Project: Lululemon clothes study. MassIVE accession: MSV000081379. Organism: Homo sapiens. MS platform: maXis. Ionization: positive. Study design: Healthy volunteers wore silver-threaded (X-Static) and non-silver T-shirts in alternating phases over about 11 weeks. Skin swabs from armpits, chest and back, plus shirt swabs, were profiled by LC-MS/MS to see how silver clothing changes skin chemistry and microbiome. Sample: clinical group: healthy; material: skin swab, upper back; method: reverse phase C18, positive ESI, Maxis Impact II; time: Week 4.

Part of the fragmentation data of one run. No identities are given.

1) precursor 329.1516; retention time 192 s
211.076 (100)
311.130 (70)
139.083 (41)
143.088 (40)
251.098 (39)
269.075 (38)
296.151 (38)
309.100 (36)
287.115 (34)
263.185 (33)
189.086 (32)
204.089 (32)
311.222 (32)
137.087 (31)
183.080 (31)
193.092 (31)
241.003 (31)
161.062 (30)
243.072 (30)
95.061 (28)
201.096 (28)
235.076 (28)
270.992 (28)
278.047 (28)
285.202 (28)
287.139 (28)
296.114 (28)
327.215 (28)

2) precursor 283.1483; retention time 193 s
283.152 (100)
281.237 (36)
175.041 (31)
275.126 (27)
179.098 (22)
210.023 (22)
260.060 (22)
209.072 (21)
211.136 (21)
127.114 (20)
237.065 (20)
237.884 (20)
263.111 (20)
225.084 (18)
262.914 (18)
213.126 (17)
265.078 (17)
124.085 (16)
263.903 (16)
159.076 (15)
219.063 (15)
246.894 (14)
273.042 (14)
223.131 (13)
249.262 (13)
247.138 (13)
225.126 (12)

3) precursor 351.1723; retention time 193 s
351.176 (100)
333.181 (44)
349.199 (34)
258.083 (33)
113.059 (31)
267.086 (31)
293.144 (28)
207.113 (27)
294.143 (27)
114.093 (27)
177.051 (25)
306.187 (25)
333.153 (25)
237.102 (24)
332.198 (24)
167.058 (23)
211.139 (23)
334.124 (23)
107.049 (22)
315.095 (21)
249.080 (20)
253.154 (20)
175.096 (19)
331.164 (19)
349.162 (19)
183.064 (19)
208.094 (19)
317.170 (19)

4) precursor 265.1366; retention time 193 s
265.140 (100)
161.089 (26)
189.122 (22)
219.139 (22)
229.058 (21)
181.032 (20)
223.054 (19)
249.023 (19)
106.971 (18)
249.147 (18)
221.069 (17)
258.086 (17)
163.113 (17)
169.126 (16)
207.030 (16)
246.193 (16)
243.029 (15)
165.126 (14)
209.121 (14)
246.147 (13)
159.003 (12)
107.049 (11)
248.122 (9)

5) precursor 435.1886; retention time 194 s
435.191 (100)
139.053 (16)
177.091 (16)
433.306 (14)
382.055 (12)
109.051 (12)
76.028 (11)
167.074 (11)
362.143 (11)
417.153 (11)
295.117 (10)
307.087 (10)
290.167 (10)
363.201 (9)
424.726 (9)
121.062 (9)
197.092 (9)
247.147 (9)
335.148 (9)
363.152 (9)
381.180 (9)
135.117 (9)
290.130 (9)
331.984 (9)
391.218 (9)
223.057 (8)
292.080 (8)
302.131 (8)

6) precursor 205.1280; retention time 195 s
205.131 (100)
178.118 (28)
185.071 (20)
190.106 (19)
176.093 (18)
146.038 (17)
194.095 (14)
189.040 (11)

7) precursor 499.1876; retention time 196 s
499.192 (100)
151.042 (60)
181.047 (42)
291.140 (31)
351.090 (31)
497.256 (30)
322.066 (29)
497.180 (29)
185.082 (29)
285.135 (29)
313.090 (28)
376.019 (27)
115.073 (26)
343.150 (26)
194.995 (24)
249.036 (23)
261.182 (23)
319.120 (23)
344.202 (23)
383.193 (23)
394.202 (23)
309.710 (22)
443.270 (22)
457.138 (22)
490.163 (22)
97.024 (21)
137.061 (21)
204.021 (20)

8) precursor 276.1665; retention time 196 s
232.180 (100)
111.054 (22)
257.073 (20)
162.101 (17)
138.124 (16)
189.111 (16)
139.076 (15)
232.137 (15)
158.998 (14)
185.050 (14)
267.099 (14)
243.020 (14)
239.127 (12)
273.075 (12)
150.115 (11)
254.077 (11)
96.065 (11)
265.059 (11)
197.008 (10)
232.257 (10)
233.183 (10)
259.043 (10)
95.061 (10)
217.953 (9)
150.125 (9)
176.136 (9)
121.102 (8)
188.137 (8)

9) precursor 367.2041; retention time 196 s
367.209 (100)
349.196 (31)
181.049 (18)
293.918 (18)
365.191 (17)
232.874 (16)
241.086 (15)
223.057 (14)
326.156 (14)
174.109 (13)
267.050 (12)
197.122 (12)
185.082 (11)
285.172 (11)
167.071 (11)
290.975 (11)
365.116 (11)
122.066 (10)
313.144 (10)
175.130 (10)
227.051 (10)
362.021 (10)
262.107 (10)
349.692 (10)
357.131 (10)
215.026 (9)
229.075 (9)
350.199 (9)

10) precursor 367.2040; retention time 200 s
367.209 (100)
349.201 (20)
365.202 (17)
352.921 (14)
365.136 (13)
322.144 (13)
184.078 (13)
229.090 (12)
211.078 (11)
251.126 (11)
121.102 (11)
323.056 (10)
365.272 (10)
341.109 (10)
209.017 (10)
213.126 (10)
323.203 (10)
331.186 (10)
348.189 (10)
253.120 (9)
243.874 (9)
198.119 (8)
348.093 (8)
225.126 (8)
309.168 (8)
249.080 (7)
364.842 (7)
231.042 (7)

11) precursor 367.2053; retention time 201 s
367.210 (100)
251.125 (35)
365.191 (29)
181.121 (12)
349.204 (12)
252.124 (11)
293.138 (11)
309.162 (11)
365.134 (9)
97.067 (9)
355.192 (9)
163.069 (8)
207.141 (8)
208.106 (8)
291.152 (7)
331.102 (7)
264.077 (7)
305.070 (7)
128.049 (7)
277.171 (7)
347.153 (7)
187.117 (7)
247.094 (7)
348.104 (7)
310.183 (6)
151.052 (6)
251.092 (6)
288.795 (6)

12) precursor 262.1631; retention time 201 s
227.128 (100)
163.072 (30)
181.054 (29)
229.129 (29)
227.162 (28)
181.123 (26)
118.929 (23)
163.115 (23)
162.066 (22)
217.067 (22)
136.926 (21)
175.146 (21)
245.070 (21)
209.115 (20)
245.179 (19)
140.999 (18)
143.038 (18)
221.021 (18)
236.088 (17)
173.091 (16)
245.117 (16)
259.018 (14)
226.149 (14)
223.098 (12)
228.133 (12)

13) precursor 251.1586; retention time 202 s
251.162 (100)
121.040 (12)
243.104 (12)
149.069 (11)
134.973 (10)
207.053 (10)
239.004 (9)
105.045 (9)
218.070 (9)
226.158 (9)
241.092 (9)
97.098 (8)
102.064 (8)
201.039 (8)
123.031 (7)
206.025 (7)
164.068 (7)
234.948 (7)
163.108 (6)
197.047 (5)
169.129 (5)
208.077 (5)
237.037 (4)

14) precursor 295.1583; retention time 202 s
277.156 (100)
121.039 (37)
211.133 (19)
155.070 (19)
177.062 (16)
278.162 (16)
160.065 (15)
122.042 (14)
217.098 (14)
97.098 (13)
177.128 (13)
205.131 (12)
226.943 (12)
259.088 (12)
228.027 (11)
129.084 (11)
249.064 (11)
194.128 (11)
111.115 (10)
241.185 (10)
159.119 (9)
184.119 (9)
261.185 (9)
162.991 (9)
275.112 (9)
279.167 (9)
248.153 (9)
259.181 (9)

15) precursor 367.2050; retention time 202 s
365.190 (100)
251.124 (79)
349.199 (74)
309.166 (46)
265.140 (43)
224.991 (39)
287.136 (36)
140.069 (33)
357.165 (33)
208.088 (32)
287.031 (32)
338.283 (31)
293.123 (28)
183.101 (28)
193.086 (28)
262.146 (28)
252.113 (27)
227.126 (26)
307.164 (26)
267.076 (25)
169.121 (24)
275.117 (24)
365.147 (24)
113.099 (23)
178.054 (23)
253.141 (23)
351.176 (23)
240.098 (22)

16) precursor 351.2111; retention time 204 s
235.097 (100)
335.217 (62)
343.124 (50)
334.196 (46)
342.000 (45)
349.166 (45)
134.105 (42)
139.036 (42)
173.154 (41)
113.063 (39)
187.112 (38)
313.175 (38)
127.073 (36)
289.181 (36)
303.077 (36)
246.150 (35)
283.101 (35)
275.119 (34)
275.152 (34)
247.082 (32)
164.032 (31)
301.104 (31)
304.090 (31)
321.680 (31)
334.206 (31)
125.081 (30)
269.147 (30)
307.146 (30)

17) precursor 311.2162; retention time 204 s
156.008 (100)
309.134 (69)
156.078 (44)
311.218 (40)
128.115 (37)
251.297 (37)
277.184 (37)
245.103 (35)
184.076 (34)
274.142 (34)
85.065 (33)
159.071 (33)
99.047 (31)
123.029 (29)
237.145 (29)
207.133 (27)
235.165 (27)
198.153 (26)
182.127 (25)
171.061 (24)
275.076 (24)
203.177 (23)
211.148 (23)
217.160 (23)
218.032 (23)
241.093 (23)
292.186 (23)
303.146 (22)

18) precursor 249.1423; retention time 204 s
210.084 (100)
221.098 (95)
227.964 (89)
205.123 (78)
202.964 (76)
125.045 (73)
205.086 (73)
227.054 (73)
232.078 (73)
193.094 (57)
215.043 (54)
230.041 (51)
201.989 (46)
231.136 (46)
229.989 (43)
166.064 (30)

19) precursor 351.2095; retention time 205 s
351.214 (100)
235.095 (14)
281.121 (10)
251.132 (9)
277.114 (8)
91.055 (8)
333.213 (8)
349.194 (8)
95.053 (8)
156.079 (8)
229.009 (8)
293.167 (8)
109.055 (7)
95.086 (7)
262.133 (7)
173.133 (7)
135.052 (7)
167.076 (7)
103.077 (6)
207.107 (6)
163.034 (6)
171.095 (6)
183.118 (6)
207.127 (6)
260.032 (6)
293.191 (6)
322.084 (6)
98.974 (6)

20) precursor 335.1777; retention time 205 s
335.181 (100)
176.078 (22)
255.106 (19)
273.115 (18)
317.068 (15)
165.159 (15)
242.074 (14)
267.158 (14)
268.181 (14)
173.115 (13)
211.081 (13)
188.928 (12)
166.046 (12)
317.302 (12)
333.073 (12)
219.119 (12)
221.152 (12)
299.158 (11)
311.089 (11)
319.181 (11)
111.042 (11)
227.126 (11)
292.183 (11)
315.166 (10)
317.188 (10)
333.030 (10)
241.043 (9)
241.124 (9)

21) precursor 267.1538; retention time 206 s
267.156 (100)
249.149 (34)
195.062 (30)
172.040 (23)
111.113 (22)
231.110 (22)
248.122 (21)
161.087 (20)
209.075 (20)
251.190 (17)
265.202 (17)
239.102 (16)
244.067 (15)
250.301 (13)
249.215 (13)
153.071 (11)
217.081 (11)
244.855 (11)
245.092 (11)
229.166 (8)

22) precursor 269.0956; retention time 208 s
269.099 (100)
174.067 (18)
170.073 (12)
187.150 (12)
259.088 (12)
167.094 (11)
233.153 (11)
123.127 (11)
135.117 (11)
226.125 (10)
251.092 (10)
224.096 (9)
117.051 (9)
172.131 (9)
183.104 (9)
184.000 (9)
191.063 (9)
206.123 (9)
112.074 (8)
267.089 (8)
252.847 (7)
267.164 (7)
179.031 (7)
234.954 (6)
247.082 (6)
253.103 (6)

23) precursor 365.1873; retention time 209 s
365.192 (100)
363.174 (26)
335.951 (19)
311.177 (18)
148.986 (17)
118.060 (16)
297.899 (14)
257.105 (14)
125.097 (13)
218.135 (13)
346.097 (13)
251.129 (13)
255.046 (13)
197.100 (12)
143.109 (12)
250.153 (12)
324.088 (12)
249.139 (11)
301.114 (11)
173.091 (11)
336.181 (11)
347.203 (11)
247.101 (10)
268.050 (10)
277.168 (10)
349.153 (10)
349.206 (10)
231.148 (10)

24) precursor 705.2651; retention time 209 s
181.048 (100)
343.102 (50)
182.054 (23)
325.095 (16)
199.056 (15)
327.156 (13)
433.132 (11)
393.210 (10)
233.086 (10)
333.175 (10)
437.253 (10)
702.416 (10)
245.157 (9)
316.139 (9)
350.106 (9)
590.978 (9)
181.083 (9)
286.033 (9)
458.220 (9)
615.234 (9)
667.437 (9)
137.059 (9)
155.066 (9)
433.194 (9)
687.350 (9)
209.995 (8)
133.106 (8)
179.063 (8)

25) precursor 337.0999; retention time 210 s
337.103 (100)
169.085 (18)
219.072 (18)
221.146 (17)
291.091 (14)
292.108 (14)
219.098 (13)
304.138 (13)
178.097 (12)
203.106 (12)
319.185 (12)
335.183 (12)
91.063 (11)
225.150 (11)
320.207 (11)
329.192 (11)
283.080 (11)
255.183 (10)
319.160 (10)
321.129 (10)
182.095 (10)
279.144 (10)
291.155 (10)
335.152 (9)
254.865 (9)
301.169 (8)
251.032 (7)
264.087 (7)

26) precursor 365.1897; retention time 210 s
365.195 (100)
349.206 (47)
334.292 (32)
280.246 (31)
343.715 (31)
363.114 (31)
356.714 (29)
97.101 (28)
265.137 (27)
346.319 (27)
208.054 (26)
319.113 (26)
363.172 (26)
265.088 (25)
295.169 (25)
167.074 (23)
212.089 (23)
295.049 (23)
319.153 (23)
115.039 (22)
232.121 (22)
213.137 (21)
253.163 (21)
164.076 (20)
209.113 (20)
251.121 (20)
260.166 (20)
299.037 (20)

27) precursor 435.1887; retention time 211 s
435.192 (100)
121.037 (52)
417.174 (51)
361.059 (33)
307.164 (30)
107.046 (29)
133.066 (27)
163.095 (27)
433.216 (27)
140.052 (26)
245.144 (26)
247.069 (26)
139.045 (25)
222.079 (25)
290.184 (25)
293.133 (25)
323.138 (25)
433.282 (25)
256.128 (24)
83.045 (23)
168.105 (23)
325.984 (23)
164.111 (22)
187.111 (22)
413.085 (22)
165.052 (22)
181.046 (22)
226.116 (22)

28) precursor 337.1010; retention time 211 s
337.104 (100)
335.183 (51)
209.086 (27)
123.047 (21)
177.133 (21)
101.065 (21)
109.061 (21)
165.064 (20)
233.077 (20)
151.079 (20)
165.100 (20)
179.105 (20)
141.088 (17)
198.046 (17)
277.181 (17)
267.160 (16)
297.125 (16)
323.128 (16)
230.053 (16)
291.097 (16)
239.114 (15)
247.022 (15)
319.152 (15)
228.172 (15)
299.085 (15)
225.105 (14)
297.043 (14)
224.099 (13)

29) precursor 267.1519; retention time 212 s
214.048 (100)
135.075 (93)
157.013 (90)
249.208 (86)
209.104 (83)
233.150 (83)
233.077 (76)
239.163 (72)
207.127 (69)
251.007 (65)
105.076 (62)
139.123 (62)
214.004 (62)
187.070 (41)
181.089 (24)

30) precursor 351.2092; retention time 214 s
351.213 (100)
349.194 (69)
211.058 (27)
104.998 (27)
347.989 (25)
341.113 (24)
233.153 (23)
289.179 (23)
111.042 (22)
193.089 (22)
211.133 (21)
335.174 (21)
243.057 (21)
277.217 (21)
184.084 (20)
248.094 (20)
259.075 (20)
307.157 (20)
273.101 (19)
291.162 (19)
316.210 (19)
124.999 (18)
148.117 (18)
334.164 (18)
137.099 (17)
336.027 (17)
349.115 (17)
129.097 (16)

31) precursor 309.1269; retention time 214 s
309.131 (100)
218.118 (30)
235.128 (27)
231.166 (26)
304.083 (25)
99.081 (23)
219.018 (23)
263.052 (23)
209.087 (23)
307.194 (23)
171.116 (22)
187.150 (22)
247.069 (22)
247.090 (22)
257.060 (22)
127.073 (21)
226.122 (20)
242.114 (20)
275.070 (20)
109.065 (18)
187.120 (18)
293.111 (18)
299.151 (18)
135.117 (17)
265.088 (17)
279.081 (17)
291.250 (17)
143.069 (16)

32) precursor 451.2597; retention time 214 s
451.261 (100)
449.253 (85)
242.114 (59)
435.267 (53)
449.224 (42)
250.077 (40)
426.209 (39)
265.159 (38)
209.098 (37)
433.281 (36)
239.123 (33)
245.131 (31)
194.067 (30)
272.098 (29)
163.123 (28)
271.124 (28)
281.100 (28)
331.026 (28)
434.276 (28)
153.130 (27)
231.120 (27)
243.026 (27)
261.237 (27)
309.164 (27)
413.219 (27)
139.055 (26)
160.988 (26)
193.092 (26)

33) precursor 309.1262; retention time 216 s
170.120 (100)
159.081 (91)
153.061 (86)
231.178 (86)
249.152 (74)
114.065 (71)
143.064 (71)
137.096 (69)
107.049 (67)
175.112 (67)
188.126 (67)
245.188 (64)
191.030 (62)
199.082 (62)
161.132 (60)
173.096 (60)
215.122 (60)
133.099 (57)
167.120 (57)
223.069 (57)
233.156 (57)
247.050 (55)
273.220 (55)
285.081 (55)
134.073 (52)
135.119 (52)
227.060 (52)
291.194 (52)

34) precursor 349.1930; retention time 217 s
349.197 (100)
347.183 (16)
313.164 (13)
314.163 (13)
318.115 (13)
339.138 (13)
309.160 (12)
123.045 (12)
143.076 (12)
187.114 (12)
249.152 (12)
304.180 (12)
305.133 (11)
266.897 (11)
132.099 (10)
142.068 (10)
207.096 (10)
313.980 (10)
107.050 (9)
157.103 (9)
165.095 (9)
189.086 (9)
277.141 (9)
129.102 (9)
211.177 (9)
125.099 (9)
191.044 (9)
209.047 (9)

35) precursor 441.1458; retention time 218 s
441.152 (100)
439.266 (18)
439.254 (16)
197.041 (14)
433.099 (14)
280.113 (13)
217.104 (12)
277.264 (12)
187.142 (12)
367.705 (12)
397.162 (11)
179.103 (11)
211.096 (11)
197.120 (10)
379.142 (10)
439.231 (10)
245.136 (10)
235.134 (9)
285.031 (9)
357.132 (9)
391.231 (9)
394.234 (9)
125.059 (9)
159.127 (9)
209.049 (9)
269.069 (9)
285.118 (9)
318.122 (9)

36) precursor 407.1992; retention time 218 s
251.129 (100)
405.192 (51)
203.126 (47)
227.130 (44)
345.145 (43)
391.188 (43)
102.065 (42)
385.106 (42)
264.068 (40)
344.916 (40)
341.898 (38)
321.145 (37)
350.192 (36)
387.168 (36)
188.116 (35)
215.058 (35)
121.032 (34)
252.107 (34)
393.207 (34)
235.113 (33)
389.244 (33)
187.131 (31)
278.170 (31)
363.151 (31)
161.069 (30)
201.116 (30)
259.092 (30)
305.182 (30)

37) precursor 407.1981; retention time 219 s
251.123 (100)
389.192 (67)
252.126 (60)
244.058 (51)
161.072 (50)
405.157 (50)
199.141 (49)
293.144 (49)
391.214 (47)
300.092 (44)
236.054 (43)
272.920 (43)
405.098 (43)
254.042 (40)
392.192 (40)
263.120 (39)
233.113 (37)
331.153 (37)
398.221 (37)
235.094 (36)
249.105 (36)
291.162 (34)
178.996 (33)
187.125 (33)
189.108 (33)
282.940 (33)
405.232 (33)
203.004 (31)

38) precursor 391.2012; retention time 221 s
389.254 (100)
235.091 (28)
373.183 (25)
276.124 (24)
125.096 (22)
312.151 (22)
263.052 (20)
291.924 (20)
185.085 (19)
365.078 (19)
372.228 (19)
360.156 (19)
379.107 (19)
143.073 (18)
227.132 (18)
263.114 (18)
298.841 (17)
377.724 (17)
384.867 (17)
385.199 (17)
139.052 (17)
181.124 (17)
191.135 (17)
317.117 (17)
327.179 (17)
153.014 (16)
203.096 (16)
237.028 (16)

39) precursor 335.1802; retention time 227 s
207.061 (100)
179.108 (82)
236.134 (82)
115.075 (74)
192.099 (74)
303.101 (74)
115.109 (72)
179.084 (72)
197.114 (72)
222.085 (72)
300.164 (72)
305.171 (72)
194.020 (69)
221.958 (69)
281.104 (69)
199.070 (64)
249.142 (64)
263.081 (64)
294.075 (64)
295.206 (64)
333.199 (64)
275.162 (62)
243.122 (56)
253.075 (56)
271.084 (56)
293.037 (56)
327.168 (56)
113.059 (54)

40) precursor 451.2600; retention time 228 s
451.266 (100)
449.248 (32)
449.212 (21)
223.140 (12)
370.122 (12)
243.958 (11)
279.161 (10)
335.173 (10)
139.048 (10)
99.077 (9)
257.009 (9)
369.153 (9)
431.245 (9)
192.055 (9)
243.115 (9)
365.200 (9)
432.825 (9)
209.078 (8)
225.111 (8)
238.093 (8)
336.027 (8)
388.222 (8)
432.257 (8)
149.056 (8)
151.078 (8)
162.041 (8)
188.093 (8)
258.220 (8)

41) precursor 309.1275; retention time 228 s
309.130 (100)
211.166 (34)
165.126 (28)
245.066 (27)
307.162 (27)
217.107 (24)
262.065 (24)
155.102 (23)
225.086 (23)
257.191 (23)
300.105 (22)
223.095 (21)
269.065 (21)
275.198 (21)
107.084 (20)
191.140 (20)
239.120 (20)
193.163 (19)
109.103 (17)
125.092 (17)
149.095 (17)
254.165 (17)
255.176 (17)
137.096 (16)
294.133 (16)
176.173 (16)
204.174 (16)
289.133 (16)

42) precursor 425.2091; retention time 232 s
209.079 (100)
225.110 (85)
423.266 (81)
423.195 (57)
147.055 (45)
226.020 (44)
337.116 (43)
275.118 (41)
331.059 (41)
224.138 (40)
290.090 (40)
203.083 (39)
310.198 (39)
423.231 (39)
324.160 (38)
347.147 (37)
123.043 (36)
141.073 (36)
273.046 (36)
219.119 (34)
281.134 (34)
394.084 (34)
217.143 (33)
401.112 (33)
210.070 (32)
235.110 (32)
308.139 (32)
363.091 (32)

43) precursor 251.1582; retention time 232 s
251.162 (100)
221.167 (16)
209.035 (15)
107.086 (12)
219.060 (12)
230.071 (11)
198.924 (10)
246.088 (10)
219.039 (9)
239.044 (9)
192.956 (9)
133.099 (8)
173.091 (8)
234.936 (8)
233.151 (7)
205.015 (6)
233.117 (6)

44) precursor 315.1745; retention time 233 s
149.065 (100)
273.049 (85)
213.112 (65)
223.132 (60)
154.097 (58)
265.186 (58)
266.075 (58)
281.151 (58)
295.987 (56)
191.105 (54)
287.116 (54)
298.167 (52)
145.050 (50)
189.125 (50)
268.086 (50)
279.051 (50)
177.131 (46)
212.037 (46)
284.208 (46)
139.050 (44)
249.058 (44)
297.133 (42)
244.964 (40)
267.129 (40)
257.038 (38)
259.095 (38)
150.063 (35)
121.109 (31)

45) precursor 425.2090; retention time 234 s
209.077 (100)
174.070 (75)
327.089 (70)
245.068 (68)
177.091 (60)
190.076 (59)
281.174 (59)
339.662 (59)
85.067 (57)
123.038 (57)
167.112 (57)
182.873 (57)
183.104 (57)
225.111 (57)
147.089 (55)
250.134 (55)
310.166 (55)
366.228 (53)
398.349 (53)
181.049 (51)
249.105 (51)
363.211 (51)
217.063 (49)
335.144 (49)
372.867 (49)
175.146 (47)
371.146 (47)
231.063 (45)

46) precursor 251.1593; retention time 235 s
251.162 (100)
233.117 (11)
233.152 (11)
192.091 (11)
101.061 (10)
97.100 (9)
208.062 (9)
209.951 (9)
123.115 (8)
91.053 (8)
218.100 (8)
127.138 (7)
85.103 (7)
122.974 (7)
135.119 (7)
123.018 (7)
232.928 (7)
234.917 (6)
227.012 (5)
234.948 (4)
232.081 (4)

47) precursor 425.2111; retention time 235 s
425.214 (100)
423.199 (25)
167.107 (23)
423.238 (19)
235.096 (18)
366.930 (15)
185.090 (15)
321.194 (15)
251.095 (14)
333.182 (14)
369.111 (14)
275.258 (13)
326.009 (13)
371.007 (13)
117.116 (13)
208.111 (13)
338.173 (13)
177.054 (12)
374.233 (12)
409.156 (12)
177.123 (12)
237.163 (12)
305.118 (12)
371.168 (12)
165.054 (11)
357.135 (11)
147.040 (11)
237.022 (11)

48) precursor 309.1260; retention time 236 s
309.129 (100)
145.100 (24)
109.086 (22)
157.104 (22)
162.061 (21)
280.106 (21)
151.079 (20)
172.146 (20)
96.049 (19)
85.065 (19)
307.152 (19)
139.074 (18)
101.059 (17)
273.190 (17)
282.109 (17)
307.195 (17)
211.069 (16)
143.088 (15)
252.087 (15)
199.126 (15)
245.085 (15)
251.171 (15)
132.085 (13)
165.069 (13)
265.078 (13)
291.148 (12)
275.201 (12)
302.099 (12)

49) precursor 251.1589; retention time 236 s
251.160 (100)
211.035 (23)
112.083 (19)
169.147 (19)
229.111 (19)
217.080 (19)
95.092 (17)
215.198 (17)
219.060 (17)
234.948 (17)
117.871 (16)
172.133 (15)
107.045 (14)
191.104 (14)
207.096 (14)
249.108 (13)
235.158 (12)
226.038 (9)

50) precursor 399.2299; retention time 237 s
217.146 (100)
183.102 (90)
363.064 (59)
237.055 (57)
249.076 (57)
355.128 (51)
256.112 (49)
222.112 (47)
81.036 (46)
298.142 (46)
365.097 (44)
100.050 (43)
185.109 (43)
187.128 (43)
184.073 (41)
245.095 (41)
273.183 (41)
305.070 (41)
247.128 (40)
222.067 (39)
239.123 (39)
241.071 (39)
307.160 (39)
333.167 (39)
212.104 (37)
283.080 (37)
295.028 (37)
221.137 (36)

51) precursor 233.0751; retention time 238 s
233.078 (100)
137.092 (25)
195.916 (23)
202.031 (23)
133.099 (23)
215.061 (23)
101.059 (21)
198.947 (15)
95.866 (5)
